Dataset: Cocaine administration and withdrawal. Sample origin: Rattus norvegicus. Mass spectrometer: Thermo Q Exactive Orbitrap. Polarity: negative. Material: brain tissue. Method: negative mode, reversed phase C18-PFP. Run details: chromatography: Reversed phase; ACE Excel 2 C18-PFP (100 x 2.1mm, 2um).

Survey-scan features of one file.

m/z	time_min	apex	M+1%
559.0	0.70	2.1e4	-
271.2	0.70	2.0e4	-
194.1	0.70	1.5e4	-
137.1	0.70	1.5e4	-
302.1	0.70	1.4e4	-
133.1	0.70	1.4e4	-
711.0	0.70	8.0e3	-
379.2	0.71	3.5e4	-
688.5	0.71	3.1e4	-
103.1	0.71	2.3e4	-
273.0	0.71	1.9e4	-
552.8	0.71	1.9e4	-
895.0	0.71	1.9e4	-
363.1	0.71	1.9e4	-
205.0	0.71	1.7e4	-
690.0	0.71	1.6e4	-
476.0	0.71	1.1e4	-
863.0	0.71	9.8e3	-
96.2	0.71	7.2e3	-
717.9	0.71	7.1e3	-
898.1	0.71	5.6e3	-
543.9	0.71	2.7e4	-
844.8	0.71	2.2e4	-
720.6	0.71	2.1e4	33
704.2	0.71	6.9e3	-
501.9	0.72	3.4e4	-
708.6	0.73	3.4e4	47
676.1	0.73	2.5e4	-
948.3	0.73	2.5e4	-
176.0	0.73	2.1e4	-
876.9	0.73	1.5e4	-
552.0	0.73	1.5e4	-
856.4	0.73	1.0e4	51
792.1	0.73	8.5e3	-
110.1	0.73	7.7e3	-
371.3	0.73	7.7e3	-
695.0	0.73	6.2e3	-
772.9	0.73	3.1e4	-
973.0	0.73	1.3e4	-
968.1	0.73	1.0e4	-
987.2	0.73	8.8e3	-
870.0	0.74	2.9e4	50
818.2	0.74	2.8e4	-
959.8	0.74	2.5e4	28
541.0	0.74	1.8e4	-
721.1	0.74	1.3e4	51
434.9	0.74	1.2e4	-
255.8	0.74	1.1e4	-
523.2	0.74	9.4e3	-
726.0	0.74	8.2e3	-
813.0	0.74	8.0e3	-
767.8	0.74	7.0e3	-
966.8	0.74	6.9e3	-
650.1	0.74	6.8e3	-
207.8	0.75	3.7e4	9
599.3	0.75	3.6e4	22
323.1	0.75	3.5e4	-
609.0	0.75	2.8e4	39
611.3	0.75	2.4e4	-
618.0	0.75	2.1e4	40
992.1	0.75	2.0e4	80
702.1	0.75	2.0e4	-
697.0	0.75	1.8e4	-
547.0	0.75	1.8e4	-
97.0	0.75	1.0e4	-
800.2	0.75	9.7e3	-
527.6	0.75	9.0e3	-
980.0	0.75	8.2e3	-
903.3	0.75	7.2e3	-
812.2	0.75	7.2e3	-
226.1	0.75	7.0e3	-
752.0	0.75	6.9e3	37
425.9	0.75	6.4e3	-
713.1	0.75	6.3e3	-
838.8	0.75	5.7e3	-
99.1	0.75	5.6e3	-
456.0	0.76	2.6e4	39
355.2	0.76	2.4e4	-
354.1	0.76	2.0e4	-
561.8	0.76	1.5e4	-
283.2	0.76	1.3e4	-
350.2	0.76	1.0e4	-
320.0	0.76	1.0e4	-
423.2	0.76	8.8e3	-
530.1	0.76	7.5e3	-
215.1	0.76	6.7e3	-
313.2	0.76	1.4e4	19
353.2	0.76	1.2e4	-
220.2	0.76	1.1e4	-
100.1	0.76	9.4e3	-
291.1	0.76	6.9e3	-
362.1	0.77	2.8e4	22
844.9	0.77	2.6e4	41
485.0	0.77	2.1e4	35
159.1	0.77	1.4e4	-
450.1	0.77	8.3e3	-
241.2	0.77	6.7e3	-
761.0	0.77	5.9e3	39
465.3	0.77	5.4e3	-
158.1	0.78	3.7e4	-
606.0	0.78	3.1e4	-
233.2	0.78	1.6e4	-
225.2	0.78	9.6e3	-
195.1	0.78	7.8e3	-
538.3	0.78	7.0e3	-
380.1	0.78	5.4e3	-
264.2	0.78	7.7e3	-
144.1	0.79	2.6e4	-
242.2	0.79	1.0e4	-
648.1	0.79	9.3e3	50
527.0	0.79	8.1e3	-
188.1	0.80	2.9e4	-
365.1	0.80	1.7e4	-
443.0	0.80	1.1e4	-
278.2	0.80	1.1e4	27
372.1	0.80	1.0e4	-
259.2	0.80	8.8e3	-
529.1	0.80	7.6e3	-
367.1	0.80	7.5e3	-
398.2	0.80	6.7e3	-
531.3	0.80	6.6e3	-
448.2	0.80	5.8e3	43
706.0	0.80	5.5e3	-
160.1	0.81	3.0e4	-
414.0	0.81	2.3e4	20
506.2	0.81	1.7e4	-
196.1	0.81	1.2e4	-
251.2	0.81	1.0e4	-
305.1	0.81	9.4e3	24
426.2	0.81	8.9e3	-
299.2	0.81	8.8e3	-
469.2	0.81	8.4e3	-
366.1	0.81	8.0e3	-
374.1	0.81	5.9e3	-
756.2	0.81	5.7e3	-
274.3	0.81	5.7e3	-
239.2	0.81	1.6e4	26
756.8	0.81	1.3e4	30
187.1	0.81	1.2e4	-
351.1	0.81	1.2e4	18
299.0	0.81	9.7e3	-
217.1	0.81	9.6e3	24
113.0	0.81	6.7e3	-
216.2	0.81	6.6e3	-
659.1	0.81	6.6e3	-
267.1	0.81	6.4e3	-
296.2	0.81	6.2e3	-
335.1	0.83	2.7e4	20
396.1	0.83	8.7e3	32
130.0	0.83	7.8e3	-
839.2	0.83	7.1e3	40
256.2	0.84	2.5e4	13
771.1	0.84	1.3e4	39
132.1	0.84	9.4e3	-
85.0	0.84	5.4e3	-
425.0	0.84	2.1e4	-
548.9	0.84	2.0e4	26
601.2	0.84	1.7e4	36
844.9	0.84	1.2e4	-
201.1	0.84	9.5e3	-
705.1	0.84	6.2e3	-
658.1	0.85	1.7e4	-
383.2	0.85	1.7e4	-
892.8	0.86	1.4e4	46
619.9	0.87	1.5e4	26
700.2	0.87	1.2e4	-
701.1	0.87	9.1e3	25
194.1	0.87	7.9e3	-
538.1	0.87	5.9e3	-
325.2	0.87	1.3e4	18
292.2	0.87	1.0e4	32
321.1	0.87	5.4e3	-
174.1	0.88	2.0e4	-
238.1	0.88	7.5e3	-
756.0	0.88	6.5e3	-
266.1	0.88	5.6e3	-
222.0	0.89	3.6e4	13
236.1	0.89	1.4e4	-
215.1	0.89	9.5e3	-
206.0	0.90	1.2e4	15
246.2	0.91	2.6e4	18
359.2	0.91	2.1e4	15
245.3	0.91	9.0e3	-
235.1	0.92	3.0e4	-
387.0	0.92	1.3e4	26
455.9	0.92	1.0e4	29
249.1	0.92	6.6e3	-
142.1	0.92	5.9e3	-
172.1	0.93	3.0e4	-
262.0	0.93	2.3e4	13
108.0	0.93	1.4e4	13
228.1	0.93	1.2e4	-
414.0	0.93	1.1e4	-
248.1	0.93	8.4e3	-
171.2	0.93	7.6e3	-
219.1	0.93	6.3e3	-
324.0	0.93	5.9e3	-
233.0	0.94	2.9e4	14
382.1	0.94	2.1e4	25
838.2	0.94	1.5e4	54
217.1	0.94	1.4e4	23
296.1	0.94	9.0e3	32
208.1	0.94	6.5e3	-
385.2	0.94	5.7e3	-
605.0	0.94	8.1e3	-
237.1	0.94	7.1e3	-
587.1	0.94	5.5e3	31
318.1	0.95	7.7e3	23
343.2	0.95	7.2e3	37
230.2	0.96	5.7e3	-
199.1	0.97	1.4e4	-
278.1	0.97	1.1e4	22
862.0	0.98	1.3e4	-
146.0	0.98	7.3e3	-
513.2	0.98	5.6e3	19
606.0	0.99	9.6e3	30
228.1	0.99	8.7e3	-
309.2	0.99	8.0e3	-
229.1	0.99	6.7e3	-
265.1	0.99	1.8e4	16
346.2	0.99	8.2e3	24
763.2	1.00	1.5e4	-
817.0	1.00	1.2e4	34
867.1	1.01	3.4e4	34
826.1	1.01	1.7e4	-
197.1	1.01	1.5e4	17
949.2	1.02	1.7e4	42
205.1	1.02	9.3e3	-
871.1	1.02	8.2e3	34
971.1	1.02	1.4e4	28
892.2	1.02	9.1e3	-
187.1	1.02	8.1e3	-
310.1	1.02	7.0e3	-
647.0	1.02	6.4e3	-
588.9	1.02	6.0e3	18
236.1	1.03	1.5e4	-
245.2	1.03	1.4e4	-
336.1	1.04	1.0e4	-
549.0	1.04	7.4e3	21
469.9	1.04	6.5e3	14
487.0	1.05	1.1e4	35
909.1	1.05	8.4e3	47
424.9	1.05	7.4e3	23
372.1	1.06	2.4e4	25
342.2	1.07	1.1e4	34
448.0	1.07	7.6e3	-
303.0	1.08	2.0e4	18
299.9	1.08	1.8e4	24
817.0	1.08	1.6e4	38
154.0	1.08	1.5e4	-
631.2	1.08	1.5e4	40
299.1	1.08	1.3e4	-
196.0	1.08	1.2e4	-
302.3	1.08	9.5e3	-
310.2	1.08	9.2e3	30
291.1	1.08	6.8e3	30
628.1	1.09	2.2e4	36
625.1	1.09	1.2e4	31
259.1	1.09	9.9e3	23
630.2	1.09	8.2e3	-
262.1	1.09	7.3e3	-
345.2	1.09	7.3e3	-
329.1	1.09	6.9e3	-
533.1	1.09	6.3e3	31
729.3	1.09	6.2e3	-
230.1	1.10	3.5e4	14
397.2	1.10	3.2e4	24
978.2	1.10	2.8e4	-
212.1	1.10	6.8e3	-
394.1	1.11	3.6e4	18
215.1	1.11	9.8e3	-
376.2	1.11	1.5e4	-
767.0	1.11	1.0e4	44
253.1	1.12	1.6e4	-
145.1	1.12	1.0e4	-
217.1	1.12	9.1e3	-
271.1	1.12	7.6e3	-
347.1	1.13	1.9e4	13
791.4	1.13	1.8e4	24
121.0	1.13	1.7e4	-
918.4	1.13	1.5e4	21
337.2	1.14	1.0e4	-
242.1	1.14	7.5e3	-
254.1	1.14	1.6e4	-
413.1	1.14	1.3e4	29
362.1	1.16	2.7e4	11
849.1	1.16	5.7e3	34
346.1	1.19	3.1e4	16
276.1	1.19	2.4e4	-
553.0	1.19	9.9e3	32
996.0	1.19	7.5e3	-
355.1	1.19	6.7e3	27
251.1	1.19	5.4e3	-
322.2	1.20	7.3e3	30
233.0	1.21	9.3e3	-
577.3	1.21	8.7e3	33
277.1	1.21	6.7e3	-
542.1	1.23	7.8e3	44
218.1	1.23	5.9e3	-
248.1	1.24	1.5e4	-
359.1	1.24	1.2e4	30
962.3	1.24	1.2e4	-
167.2	1.24	8.0e3	-
216.1	1.25	1.9e4	14
925.2	1.25	1.8e4	36
361.1	1.25	1.8e4	26
203.1	1.25	7.4e3	19
997.0	1.25	6.0e3	41
180.1	1.26	1.2e4	-
405.2	1.26	9.7e3	20
544.2	1.29	1.7e4	25
358.1	1.30	1.2e4	-
494.2	1.30	3.2e4	22
329.2	1.30	8.2e3	-
223.0	1.31	3.4e4	15
929.2	1.31	7.3e3	37
206.1	1.31	6.7e3	-
109.1	1.32	6.5e3	-
466.0	1.32	5.8e3	24
993.2	1.33	9.0e3	-
181.1	1.33	1.2e4	14
461.3	1.33	9.9e3	40
230.1	1.33	7.1e3	26
210.1	1.33	5.8e3	-
396.2	1.33	5.4e3	-
335.1	1.34	1.3e4	-
428.0	1.34	5.7e3	-
575.2	1.35	3.2e4	18
149.1	1.35	3.1e4	14
337.1	1.35	1.4e4	23
336.2	1.35	1.1e4	-
398.2	1.36	2.9e4	15
499.4	1.36	1.1e4	44
575.8	1.36	9.7e3	26
137.0	1.36	9.4e3	-
215.2	1.36	6.4e3	-
656.3	1.37	2.7e4	24
273.2	1.37	1.3e4	-
491.2	1.37	7.4e3	-
407.2	1.37	7.1e3	33
582.3	1.37	6.4e3	-
370.1	1.38	2.1e4	-
473.1	1.38	1.1e4	-
192.1	1.38	6.4e3	-
883.7	1.38	3.1e4	-
802.8	1.38	2.3e4	-
385.2	1.38	2.2e4	22
803.5	1.38	2.1e4	-
515.0	1.38	1.2e4	19
841.1	1.38	7.0e3	48
379.2	1.38	5.6e3	-
964.7	1.39	1.7e4	83
957.9	1.39	1.5e4	17
224.2	1.39	8.9e3	-
148.0	1.39	7.7e3	-
901.9	1.39	7.4e3	-
869.3	1.39	6.9e3	67
401.2	1.40	3.4e4	29
116.0	1.40	2.3e4	-
581.2	1.40	1.1e4	-
503.0	1.40	6.8e3	-
362.1	1.40	6.7e3	-
858.1	1.40	6.7e3	-
274.1	1.40	2.1e4	-
358.2	1.40	1.4e4	33
661.9	1.40	9.6e3	26
440.2	1.41	1.2e4	36
340.2	1.41	6.0e3	-
503.8	1.42	1.3e4	-
225.2	1.42	1.3e4	27
469.0	1.42	9.1e3	-
472.3	1.42	8.4e3	-
495.3	1.43	1.1e4	-
525.0	1.43	9.2e3	20
190.1	1.43	9.0e3	-
546.3	1.43	7.7e3	-
503.0	1.43	7.3e3	-
469.2	1.43	6.3e3	-
468.4	1.43	5.5e3	-
155.0	1.43	2.1e4	-
521.2	1.43	1.3e4	-
149.0	1.43	1.2e4	-
341.0	1.43	1.2e4	-
343.3	1.43	9.8e3	-
370.2	1.43	8.3e3	-
489.9	1.43	8.3e3	-
289.0	1.43	7.5e3	-
519.9	1.43	6.7e3	-
200.1	1.43	6.7e3	-
412.1	1.43	6.2e3	-
482.0	1.44	1.1e4	22
461.1	1.44	1.0e4	-
197.1	1.44	7.3e3	-
264.1	1.44	6.0e3	25
381.2	1.45	2.2e4	29
553.1	1.45	8.9e3	-
173.2	1.45	7.5e3	-
238.1	1.45	5.4e3	-
298.1	1.45	1.5e4	25
620.9	1.45	9.9e3	-
